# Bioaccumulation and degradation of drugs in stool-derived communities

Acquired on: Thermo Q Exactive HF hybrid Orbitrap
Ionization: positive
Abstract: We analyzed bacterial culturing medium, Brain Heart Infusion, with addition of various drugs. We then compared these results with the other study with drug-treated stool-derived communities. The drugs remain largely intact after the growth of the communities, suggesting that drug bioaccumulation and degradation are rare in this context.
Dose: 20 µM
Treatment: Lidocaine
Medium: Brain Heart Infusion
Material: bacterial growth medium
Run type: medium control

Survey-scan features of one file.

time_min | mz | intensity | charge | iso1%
2.48 | 488.251 | 3.7e5 | - | -
2.48 | 88.076 | 3.4e5 | - | -
2.48 | 307.096 | 3.3e5 | - | -
2.48 | 402.235 | 3.3e5 | - | -
2.48 | 659.340 | 4.5e6 | 1 | 35
2.48 | 780.391 | 3.7e6 | 1 | 46
2.48 | 681.322 | 2.3e6 | 1 | 31
2.48 | 245.161 | 2.2e6 | - | -
2.48 | 187.108 | 1.8e6 | - | -
2.48 | 262.119 | 1.6e6 | - | -
2.48 | 245.125 | 1.6e6 | - | -
2.48 | 141.066 | 1.2e6 | - | -
2.48 | 310.174 | 1.2e6 | - | -
2.48 | 354.200 | 1.1e6 | - | -
2.48 | 620.271 | 8.5e5 | - | -
2.48 | 446.261 | 7.6e5 | - | -
2.48 | 568.274 | 7.2e5 | - | -
2.48 | 407.228 | 4.3e5 | - | -
2.48 | 484.241 | 4.2e5 | - | -
2.48 | 316.150 | 4.2e5 | - | -
2.48 | 312.192 | 3.8e5 | - | -
2.48 | 524.308 | 3.8e5 | - | -
2.48 | 506.298 | 3.4e5 | - | -
2.48 | 554.318 | 3.4e5 | - | -
2.49 | 686.399 | 3.5e6 | 1 | 33
2.49 | 696.367 | 2.4e6 | - | -
2.49 | 328.139 | 1.4e6 | 1 | 18
2.49 | 89.071 | 1.2e6 | - | -
2.49 | 122.064 | 9.2e5 | - | -
2.49 | 183.113 | 8.1e5 | - | -
2.49 | 224.176 | 7.6e5 | - | -
2.49 | 311.122 | 7.6e5 | - | -
2.49 | 588.303 | 5.4e5 | 1 | 41
2.49 | 105.037 | 5.4e5 | - | -
2.49 | 156.077 | 5.3e5 | - | -
2.49 | 284.101 | 3.9e5 | - | -
2.50 | 225.121 | 3.5e6 | 1 | 9
2.50 | 74.097 | 2.0e6 | - | -
2.50 | 243.134 | 2.0e6 | 1 | 12
2.50 | 247.103 | 1.7e6 | 1 | 10
2.50 | 551.300 | 1.7e6 | 2 | 57
2.50 | 222.121 | 1.2e6 | - | -
2.50 | 181.058 | 9.3e5 | - | -
2.50 | 562.290 | 8.8e5 | - | -
2.50 | 134.113 | 6.4e5 | - | -
2.50 | 124.087 | 1.3e6 | - | -
2.50 | 607.275 | 1.3e6 | 2 | 63
2.50 | 525.267 | 1.2e6 | 1 | 23
2.50 | 259.103 | 7.5e5 | - | -
2.50 | 350.121 | 7.4e5 | - | -
2.50 | 201.087 | 7.0e5 | - | -
2.50 | 245.090 | 6.9e5 | - | -
2.50 | 165.014 | 5.0e5 | - | -
2.50 | 798.351 | 4.6e5 | - | -
2.50 | 866.336 | 3.5e5 | - | -
2.51 | 547.249 | 1.3e6 | 1 | 23
2.51 | 315.090 | 1.2e6 | - | -
2.51 | 702.864 | 1.0e6 | - | -
2.51 | 641.270 | 8.8e5 | 2 | 52
2.51 | 267.072 | 6.7e5 | - | -
2.51 | 838.839 | 6.5e5 | - | -
2.51 | 675.263 | 6.1e5 | 2 | 59
2.51 | 709.257 | 5.4e5 | - | -
2.51 | 383.078 | 5.3e5 | - | -
2.51 | 335.059 | 5.3e5 | - | -
2.51 | 703.304 | 4.7e5 | - | -
2.51 | 455.225 | 3.7e5 | - | -
2.52 | 362.020 | 3.5e6 | 1 | 12
2.52 | 245.051 | 3.1e6 | - | -
2.52 | 294.032 | 2.2e6 | 1 | 11
2.52 | 313.038 | 2.0e6 | - | -
2.52 | 381.026 | 1.7e6 | - | -
2.52 | 634.876 | 1.5e6 | - | -
2.52 | 136.076 | 1.1e6 | - | -
2.52 | 437.086 | 1.0e6 | - | -
2.52 | 430.008 | 1.0e6 | - | -
2.52 | 165.055 | 9.6e5 | - | -
2.52 | 705.950 | 8.5e5 | - | -
2.52 | 215.127 | 7.2e5 | - | -
2.52 | 569.231 | 7.1e5 | - | -
2.52 | 105.043 | 6.2e5 | - | -
2.52 | 497.995 | 6.1e5 | - | -
2.52 | 236.112 | 4.3e5 | - | -
2.52 | 403.047 | 4.1e5 | - | -
2.52 | 372.103 | 3.6e5 | - | -
2.52 | 327.091 | 3.5e5 | - | -
2.52 | 793.273 | 3.2e5 | - | -
2.52 | 434.000 | 4.5e6 | 1 | 12
2.52 | 498.901 | 4.0e6 | 1 | 10
2.52 | 86.060 | 2.9e6 | - | -
2.52 | 87.045 | 2.8e6 | - | -
2.52 | 566.889 | 2.7e6 | 1 | 9
2.52 | 501.988 | 2.7e6 | - | -
2.52 | 569.975 | 1.5e6 | - | -
2.52 | 236.072 | 1.4e6 | - | -
2.52 | 637.962 | 1.2e6 | - | -
2.52 | 176.066 | 1.1e6 | - | -
2.52 | 301.111 | 9.8e5 | - | -
2.52 | 770.851 | 9.2e5 | - | -
2.52 | 170.100 | 9.1e5 | - | -
